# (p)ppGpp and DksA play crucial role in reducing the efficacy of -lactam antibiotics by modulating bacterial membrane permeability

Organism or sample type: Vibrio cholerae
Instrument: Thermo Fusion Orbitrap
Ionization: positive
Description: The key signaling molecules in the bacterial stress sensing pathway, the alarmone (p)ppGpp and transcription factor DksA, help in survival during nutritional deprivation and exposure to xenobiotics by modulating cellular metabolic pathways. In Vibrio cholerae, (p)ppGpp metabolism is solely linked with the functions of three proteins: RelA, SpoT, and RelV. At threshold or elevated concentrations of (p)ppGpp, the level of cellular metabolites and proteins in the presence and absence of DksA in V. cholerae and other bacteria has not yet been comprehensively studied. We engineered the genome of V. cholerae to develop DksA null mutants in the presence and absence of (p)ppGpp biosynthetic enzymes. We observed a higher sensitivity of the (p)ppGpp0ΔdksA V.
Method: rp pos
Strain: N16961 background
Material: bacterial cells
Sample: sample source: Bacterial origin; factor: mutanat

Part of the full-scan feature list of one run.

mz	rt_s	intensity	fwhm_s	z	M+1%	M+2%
247.129	176	5.3e3	12	-	-	-
223.097	176	4.7e3	25	-	-	-
179.106	176	4.3e3	12	-	-	-
165.091	178	3.8e4	7	-	-	-
233.150	178	1.0e4	9	-	-	-
195.966	178	5.2e3	30	-	-	-
384.188	178	4.4e3	7	-	-	-
158.081	178	3.9e3	51	-	-	-
280.097	178	3.3e3	11	-	-	-
281.074	180	2.7e4	16	-	-	-
406.353	180	1.5e4	9	-	-	-
154.084	180	1.4e4	7	-	-	-
392.337	180	9.8e3	7	-	-	-
390.187	180	8.9e3	7	-	-	-
255.172	180	8.9e3	80	-	-	-
406.146	180	7.7e3	18	-	-	-
183.101	180	7.4e3	7	-	-	-
348.311	180	5.0e3	7	-	-	-
251.201	180	4.6e3	35	-	-	-
197.117	180	4.3e3	21	-	-	-
521.136	180	4.2e3	25	-	-	-
139.050	180	4.0e3	25	-	-	-
130.131	180	3.6e3	12	-	-	-
181.086	180	3.0e3	14	-	-	-
146.938	182	9.5e3	112	-	-	-
239.237	182	7.1e3	181	-	-	-
237.184	182	6.8e3	48	-	-	-
466.113	182	5.6e3	27	-	-	-
352.091	182	5.2e3	16	-	-	-
267.196	182	4.5e3	21	-	-	-
267.268	182	4.0e3	27	-	-	-
237.221	183	1.2e4	523	-	-	-
201.185	183	5.5e3	92	-	-	-
227.938	185	1.0e4	151	-	-	-
115.038	185	5.7e3	44	-	-	-
116.017	185	4.8e3	44	-	-	-
111.023	187	1.8e4	186	-	-	-
175.148	187	5.6e3	115	-	-	-
651.106	187	4.6e3	7	-	-	-
203.143	187	4.0e3	57	-	-	-
308.081	189	2.1e4	25	-	-	-
635.141	189	1.6e4	14	-	-	-
239.095	189	8.3e3	186	-	-	-
79.054	189	8.1e3	287	-	-	-
166.986	189	6.6e3	97	-	-	-
156.138	189	6.1e3	11	-	-	-
637.118	189	4.4e3	7	-	-	-
226.159	189	3.9e3	11	-	-	-
372.106	190	3.2e4	202	-	-	-
291.119	190	1.2e4	12	-	-	-
108.081	190	8.4e3	283	-	-	-
131.002	190	3.8e3	14	-	-	-
72.089	190	3.7e3	19	-	-	-
630.071	190	3.5e3	14	-	-	-
91.054	190	3.1e3	9	-	-	-
220.064	192	3.4e4	11	-	-	-
99.117	192	1.9e4	184	-	-	-
282.279	192	5.9e3	28	-	-	-
139.139	192	4.1e3	46	-	-	-
180.102	192	4.1e3	16	-	-	-
313.114	192	4.1e3	23	-	-	-
165.091	194	3.8e4	16	1	16	-
130.965	194	2.2e4	122	-	-	-
135.081	194	2.2e4	191	-	-	-
141.091	194	1.4e4	53	-	-	-
177.007	194	5.4e3	73	-	-	-
302.172	194	5.3e3	67	-	-	-
242.220	194	4.8e3	73	-	-	-
160.097	194	4.1e3	16	-	-	-
265.216	194	4.1e3	27	-	-	-
145.086	194	3.5e3	12	-	-	-
217.216	196	3.6e4	167	-	-	-
131.107	196	5.2e3	71	-	-	-
313.214	196	4.8e3	14	-	-	-
207.211	196	4.7e3	85	-	-	-
203.016	196	3.9e3	11	-	-	-
297.279	196	3.9e3	30	-	-	-
245.949	196	3.7e3	21	-	-	-
127.050	197	3.2e4	11	-	-	-
71.049	197	8.9e3	193	-	-	-
155.070	197	6.0e3	174	-	-	-
159.113	197	5.5e3	9	-	-	-
119.070	197	5.1e3	16	-	-	-
201.112	197	4.7e3	69	-	-	-
241.253	197	4.6e3	37	-	-	-
173.080	197	4.3e3	18	-	-	-
442.301	197	4.0e3	18	-	-	-
219.211	197	3.6e3	32	-	-	-
188.092	197	2.9e3	12	-	-	-
115.039	199	6.4e3	37	-	-	-
176.984	199	6.3e3	78	-	-	-
214.090	199	6.1e3	62	-	-	-
255.196	199	5.7e3	159	-	-	-
129.066	199	5.6e3	110	-	-	-
189.112	199	5.2e3	83	-	-	-
88.039	199	4.5e3	19	-	-	-
100.112	199	4.4e3	51	-	-	-
450.113	199	4.3e3	11	-	-	-
316.133	199	3.8e3	39	-	-	-
206.198	199	3.4e3	27	-	-	-
183.102	201	1.1e4	44	-	-	-
129.055	201	9.7e3	19	-	-	-
177.992	201	9.1e3	126	-	-	-
307.191	201	6.2e3	204	-	-	-
520.139	201	5.7e3	105	-	-	-
464.131	201	5.3e3	19	-	-	-
161.117	201	5.1e3	80	-	-	-
187.097	201	5.0e3	16	-	-	-
278.183	201	4.0e3	41	-	-	-
203.059	201	3.4e3	19	-	-	-
267.196	201	3.3e3	16	-	-	-
97.065	203	1.6e4	450	-	-	-
169.047	203	1.1e4	9	-	-	-
225.221	203	9.3e3	97	-	-	-
234.134	203	7.2e3	16	-	-	-
280.097	203	4.8e3	23	-	-	-
93.013	203	4.7e3	51	-	-	-
252.189	203	4.5e3	18	-	-	-
104.071	203	4.1e3	19	-	-	-
215.139	205	3.8e4	9	-	-	-
133.101	205	1.3e4	264	-	-	-
229.216	205	1.2e4	197	-	-	-
203.179	205	1.0e4	106	-	-	-
225.185	205	6.9e3	138	-	-	-
247.227	205	6.2e3	174	-	-	-
179.106	205	5.8e3	39	-	-	-
112.084	205	5.5e3	21	-	-	-
139.039	205	4.8e3	21	-	-	-
113.019	205	4.0e3	27	-	-	-
158.003	205	3.6e3	14	-	-	-
270.251	205	3.4e3	12	-	-	-
151.009	205	3.1e3	14	-	-	-
306.081	206	2.0e4	9	-	-	-
215.201	206	5.7e3	177	-	-	-
128.107	206	4.8e3	37	-	-	-
220.178	206	2.8e3	12	-	-	-
233.150	208	1.6e4	7	-	-	-
259.092	208	1.1e4	11	-	-	-
208.178	208	5.7e3	165	-	-	-
594.159	208	4.3e3	16	-	-	-
102.063	208	3.5e3	18	-	-	-
149.133	210	7.4e3	348	-	-	-
151.975	210	4.6e3	48	-	-	-
375.101	210	4.3e3	34	-	-	-
112.076	210	3.9e3	34	-	-	-
175.097	210	3.6e3	14	-	-	-
226.159	210	3.5e3	18	-	-	-
119.086	212	1.4e4	158	-	-	-
151.075	212	1.4e4	51	-	-	-
169.159	212	1.3e4	399	-	-	-
281.248	212	7.4e3	89	-	-	-
681.114	212	4.8e3	30	-	-	-
279.272	212	4.0e3	11	-	-	-
236.209	212	4.0e3	27	-	-	-
197.117	212	3.4e3	14	-	-	-
179.143	213	7.6e3	408	-	-	-
373.081	213	6.5e3	35	-	-	-
74.068	213	5.7e3	21	-	-	-
280.994	213	5.1e3	28	-	-	-
179.179	213	5.0e3	41	-	-	-
278.233	213	4.9e3	21	-	-	-
276.108	213	4.5e3	28	-	-	-
177.127	213	4.1e3	19	-	-	-
81.045	213	4.0e3	43	-	-	-
115.050	213	3.8e3	30	-	-	-
702.092	215	8.3e3	27	-	-	-
117.055	215	5.8e3	190	-	-	-
172.141	215	5.8e3	108	-	-	-
107.967	215	5.1e3	44	-	-	-
95.061	215	4.6e3	23	-	-	-
179.107	215	4.1e3	19	-	-	-
141.164	217	3.5e4	190	-	-	-
198.985	217	2.0e4	48	-	-	-
193.029	217	7.3e3	177	-	-	-
256.079	217	6.1e3	27	-	-	-
234.097	219	3.0e4	28	-	-	-
680.110	219	2.1e4	34	-	-	-
666.283	219	8.7e3	7	-	-	-
227.164	219	6.6e3	67	-	-	-
241.954	219	6.4e3	46	-	-	-
453.716	219	4.7e3	7	-	-	-
442.301	219	4.3e3	16	-	-	-
181.085	219	4.2e3	30	-	-	-
257.211	219	3.9e3	16	-	-	-
160.097	219	3.6e3	16	-	-	-
535.188	221	2.1e4	7	-	-	-
332.288	221	4.0e3	14	-	-	-
117.102	221	3.7e3	12	-	-	-
314.091	222	6.4e3	12	-	-	-
135.032	222	3.4e3	11	-	-	-
129.055	224	2.7e4	9	-	-	-
119.070	224	5.7e3	14	-	-	-
111.055	224	4.8e3	34	-	-	-
348.160	224	4.6e3	23	-	-	-
187.097	224	4.3e3	9	-	-	-
252.189	224	3.4e3	16	-	-	-
378.081	226	1.2e4	7	-	-	-
240.165	226	6.9e3	11	-	-	-
136.076	226	3.4e3	16	-	-	-
165.091	228	3.3e4	18	-	-	-
